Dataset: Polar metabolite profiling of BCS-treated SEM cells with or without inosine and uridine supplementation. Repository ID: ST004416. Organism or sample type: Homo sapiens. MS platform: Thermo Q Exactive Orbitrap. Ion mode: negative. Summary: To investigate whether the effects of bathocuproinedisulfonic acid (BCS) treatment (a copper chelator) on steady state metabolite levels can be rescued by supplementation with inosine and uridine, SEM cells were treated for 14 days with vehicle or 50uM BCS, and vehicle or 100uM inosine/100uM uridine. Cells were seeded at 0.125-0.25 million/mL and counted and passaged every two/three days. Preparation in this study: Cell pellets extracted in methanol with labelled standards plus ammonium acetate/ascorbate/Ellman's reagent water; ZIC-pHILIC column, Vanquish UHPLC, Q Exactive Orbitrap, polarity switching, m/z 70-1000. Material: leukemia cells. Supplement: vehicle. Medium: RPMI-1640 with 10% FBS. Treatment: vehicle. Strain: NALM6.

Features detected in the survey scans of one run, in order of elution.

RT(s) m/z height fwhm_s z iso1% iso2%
138 309.101 1.6e5 9 - - -
139 243.160 7.6e5 7 - - -
139 258.171 7.0e5 17 - - -
139 157.088 3.3e5 23 - - -
139 183.104 3.0e5 12 - - -
139 870.591 2.4e5 37 - - -
139 423.051 2.4e5 12 - - -
139 161.010 2.3e5 9 - - -
139 181.993 2.3e5 5 - - -
139 217.043 2.2e5 7 - - -
139 163.035 2.0e5 18 - - -
139 615.026 1.7e5 9 - - -
139 94.995 1.5e5 8 - - -
139 790.552 1.4e5 7 - - -
139 197.156 1.3e5 6 - - -
140 258.008 1.7e6 10 - - -
140 115.078 1.3e6 12 - - -
140 201.983 3.1e5 13 - - -
140 185.988 3.0e5 5 - - -
140 294.180 2.4e5 9 - - -
140 515.981 2.4e5 15 - - -
140 88.988 2.3e5 11 - - -
140 169.088 1.7e5 18 - - -
141 774.546 2.0e5 18 - - -
141 842.560 1.9e5 29 - - -
142 153.024 3.7e5 8 - - -
142 207.013 3.2e5 14 - - -
142 202.109 3.0e5 13 - - -
142 159.104 1.8e5 18 - - -
142 237.998 1.6e5 9 - - -
142 78.224 1.2e5 12 - - -
142 96.009 9.3e4 9 - - -
142 140.037 9.3e4 12 - - -
143 277.029 1.5e6 12 1 14 -
143 121.001 1.0e6 8 - - -
143 206.005 7.0e5 10 - - -
143 560.993 5.6e5 8 - - -
143 173.119 4.9e5 21 - - -
143 237.052 4.3e5 12 - - -
143 199.099 3.2e5 20 - - -
143 121.042 3.2e5 16 - - -
143 165.068 2.9e5 16 - - -
143 518.051 1.7e5 7 - - -
143 872.606 1.7e5 17 - - -
143 480.973 1.7e5 7 - - -
143 316.011 1.7e5 13 - - -
145 125.989 1.4e6 9 - - -
145 279.992 1.0e6 13 1 21 -
145 141.984 9.1e5 8 - - -
145 126.997 6.9e5 8 - - -
145 661.057 6.8e5 16 1 44 -
145 623.981 6.1e5 8 1 31 40
145 201.974 6.0e5 10 - - -
145 127.986 4.4e5 13 - - -
145 200.130 3.3e5 20 - - -
145 352.062 2.2e5 14 - - -
145 94.336 1.6e5 21 - - -
145 133.013 1.6e5 14 - - -
145 226.995 1.5e5 8 - - -
146 503.981 5.9e5 8 - - -
146 143.981 3.5e5 8 - - -
146 197.013 3.2e5 10 - - -
146 153.994 2.7e5 10 - - -
146 490.880 2.1e5 16 - - -
146 145.016 1.8e5 29 - - -
146 99.020 1.6e5 18 - - -
146 152.037 1.4e5 13 - - -
146 82.961 9.6e4 7 - - -
147 185.083 3.2e5 21 - - -
147 176.036 3.2e5 13 - - -
147 232.024 2.8e5 8 - - -
147 738.511 2.0e5 21 - - -
147 149.037 1.8e5 12 - - -
147 198.005 1.4e5 10 - - -
147 155.073 1.4e5 15 - - -
147 94.995 1.4e5 12 - - -
147 699.499 1.2e5 13 - - -
147 179.072 1.0e5 6 - - -
147 167.109 1.0e5 8 - - -
148 135.031 1.1e6 24 - - -
148 192.068 5.5e5 10 - - -
148 143.073 2.5e5 36 - - -
148 422.771 2.1e5 12 - - -
148 137.062 1.7e5 12 - - -
148 199.077 1.6e5 9 - - -
148 135.946 1.4e5 8 - - -
148 112.989 1.4e5 10 - - -
148 129.032 1.3e5 15 - - -
148 112.005 1.1e5 7 - - -
148 185.113 8.8e4 6 - - -
149 213.965 4.9e5 8 - - -
149 137.026 4.0e5 14 - - -
149 171.067 3.4e5 22 - - -
149 322.981 1.4e5 10 - - -
149 868.987 1.3e5 10 - - -
149 201.078 1.3e5 13 - - -
150 131.073 1.9e5 7 - - -
150 125.062 1.5e5 9 - - -
150 267.160 1.3e5 10 - - -
150 158.083 1.1e5 12 - - -
